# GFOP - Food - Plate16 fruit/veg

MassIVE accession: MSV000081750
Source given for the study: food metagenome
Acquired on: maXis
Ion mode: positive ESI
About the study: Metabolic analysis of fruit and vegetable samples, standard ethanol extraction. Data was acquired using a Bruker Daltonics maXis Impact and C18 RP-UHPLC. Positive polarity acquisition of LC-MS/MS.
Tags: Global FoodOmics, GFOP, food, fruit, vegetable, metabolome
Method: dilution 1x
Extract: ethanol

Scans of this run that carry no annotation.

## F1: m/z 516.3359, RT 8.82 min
s above 30% of base peak: 516.3359; 309.2834
w below 10%: 310.2872; 247.2404; 513.3339; 184.0802; 393.2213; 265.2573

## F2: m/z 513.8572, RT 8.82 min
s above 30% of base peak: 309.2837
m 10-30%: 310.2871
w below 10%: 144.0821; 109.1013; 265.2586

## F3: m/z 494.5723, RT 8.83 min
s above 30% of base peak: 494.5726
m 10-30%: 309.2829
w below 10%: 310.2910; 133.0879

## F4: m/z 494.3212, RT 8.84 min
s above 30% of base peak: 494.3206; 309.2827
m 10-30%: 310.2882; 492.5572

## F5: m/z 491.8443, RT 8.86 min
s above 30% of base peak: 309.2830

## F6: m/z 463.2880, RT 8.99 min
s above 30% of base peak: 463.2889; 355.2285
w below 10%: 356.2357; 373.2403; 131.0488

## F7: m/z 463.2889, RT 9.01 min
s above 30% of base peak: 463.2883; 355.2290
w below 10%: 356.2331; 242.2864; 373.2426

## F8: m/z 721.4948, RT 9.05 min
s above 30% of base peak: 595.4811; 596.4838
m 10-30%: 335.2650
w below 10%: 135.1182; 261.2254; 597.4871; 243.2149; 93.0724; 133.1012; 109.1023; 183.0457; 155.0125; 119.0868; 95.0891; 123.1207; 161.1364; 131.0878; 149.1359

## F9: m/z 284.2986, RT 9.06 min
s above 30% of base peak: 284.2983
m 10-30%: 201.0571; 102.0935
w below 10%: 171.0403; 135.0482; 143.0529; 173.0629; 115.0550

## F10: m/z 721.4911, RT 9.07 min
s above 30% of base peak: 595.4810; 596.4820
m 10-30%: 335.2634; 597.4910; 261.2227
w below 10%: 121.1020; 135.1206; 109.1041; 133.1032; 317.2513; 107.0880; 262.2209; 173.1351; 159.1189; 201.0518; 95.0873; 243.2145; 719.4819

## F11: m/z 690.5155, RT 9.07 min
s above 30% of base peak: 549.4963; 550.4989
m 10-30%: 551.5068
w below 10%: 237.2237; 239.2418; 123.1153; 280.2658; 313.2778; 365.1068; 95.0863; 687.4880; 281.2675

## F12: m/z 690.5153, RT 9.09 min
s above 30% of base peak: 549.4963; 550.5005
m 10-30%: 551.5053; 237.2241; 239.2397
w below 10%: 311.2635; 688.4941; 135.1191; 280.2678; 123.1196; 121.1073; 219.2098; 238.2200

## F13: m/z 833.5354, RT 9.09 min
s above 30% of base peak: 573.4957; 574.4980
m 10-30%: 575.5034
w below 10%: 239.2400; 313.2765; 576.5145; 135.1203; 261.2238; 573.3965; 780.5595; 109.1032

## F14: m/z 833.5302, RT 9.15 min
s above 30% of base peak: 573.4955; 574.4994
m 10-30%: 575.5106
w below 10%: 239.2401; 313.2770; 261.2249; 576.5142; 121.1012; 135.1192; 335.2570

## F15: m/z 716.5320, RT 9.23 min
s above 30% of base peak: 575.5114; 595.4780; 576.5145
m 10-30%: 109.1035
w below 10%: 135.1196; 577.5178; 573.4902; 237.2204; 261.2263; 81.0713; 311.2612; 280.2664; 572.4720; 121.0978; 574.4949; 177.1693; 714.4940

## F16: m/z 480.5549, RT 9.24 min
s above 30% of base peak: 480.5568
w below 10%: 184.0757

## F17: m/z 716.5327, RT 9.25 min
s above 30% of base peak: 575.5099; 595.4757; 576.5159
m 10-30%: 577.5240
w below 10%: 335.2630; 573.4891; 121.1013; 135.1193; 261.2225; 81.0721; 265.2575; 280.2720; 183.0415; 311.2633; 163.1514; 111.1201; 596.4854; 93.0727

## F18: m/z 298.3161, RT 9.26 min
s above 30% of base peak: 298.3138
m 10-30%: 256.2652
w below 10%: 257.2654; 102.0922; 116.1069

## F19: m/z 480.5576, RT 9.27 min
s above 30% of base peak: 480.5566
w below 10%: 184.0746; 365.1117; 203.0550

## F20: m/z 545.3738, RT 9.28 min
s above 30% of base peak: 545.3729

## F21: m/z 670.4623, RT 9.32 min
s above 30% of base peak: 670.4629
w below 10%: 622.0341; 389.2526; 505.3487

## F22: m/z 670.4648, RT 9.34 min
s above 30% of base peak: 670.4631
m 10-30%: 622.0363; 505.3420
w below 10%: 117.0903; 175.1334; 575.5087

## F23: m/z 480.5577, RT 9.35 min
s above 30% of base peak: 480.5555
w below 10%: 184.0735

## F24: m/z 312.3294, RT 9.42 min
s above 30% of base peak: 312.3291
m 10-30%: 88.0788
w below 10%: 251.0939; 310.3169

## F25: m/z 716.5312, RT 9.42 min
s above 30% of base peak: 575.5107; 576.5130
m 10-30%: 595.4791
w below 10%: 577.5145; 335.2600; 280.2659; 135.1186; 107.0869; 263.2413; 317.2456; 239.2417; 596.4786; 95.0846; 306.2874; 109.1017; 261.2217; 237.2214; 119.0862

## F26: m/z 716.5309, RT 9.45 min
s above 30% of base peak: 575.5099; 576.5161
m 10-30%: 595.4795
w below 10%: 577.5195; 135.1184; 109.1042; 261.2262; 337.2770; 239.2399; 95.0887; 313.2760; 263.2382; 121.1023; 147.1205; 183.0437; 596.4839; 123.1179

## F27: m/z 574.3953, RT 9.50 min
s above 30% of base peak: 574.3934
w below 10%: 572.0359; 478.3306; 553.3725

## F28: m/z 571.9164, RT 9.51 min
s above 30% of base peak: 157.1234

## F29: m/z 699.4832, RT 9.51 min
s above 30% of base peak: 699.4839
w below 10%: 573.4987; 575.5123; 563.3877; 313.2089; 574.4888; 389.2397; 447.3023; 233.1735

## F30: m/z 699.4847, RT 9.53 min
s above 30% of base peak: 699.4816
w below 10%: 117.0943; 184.0733; 447.2990; 575.5078; 389.2534; 621.4357
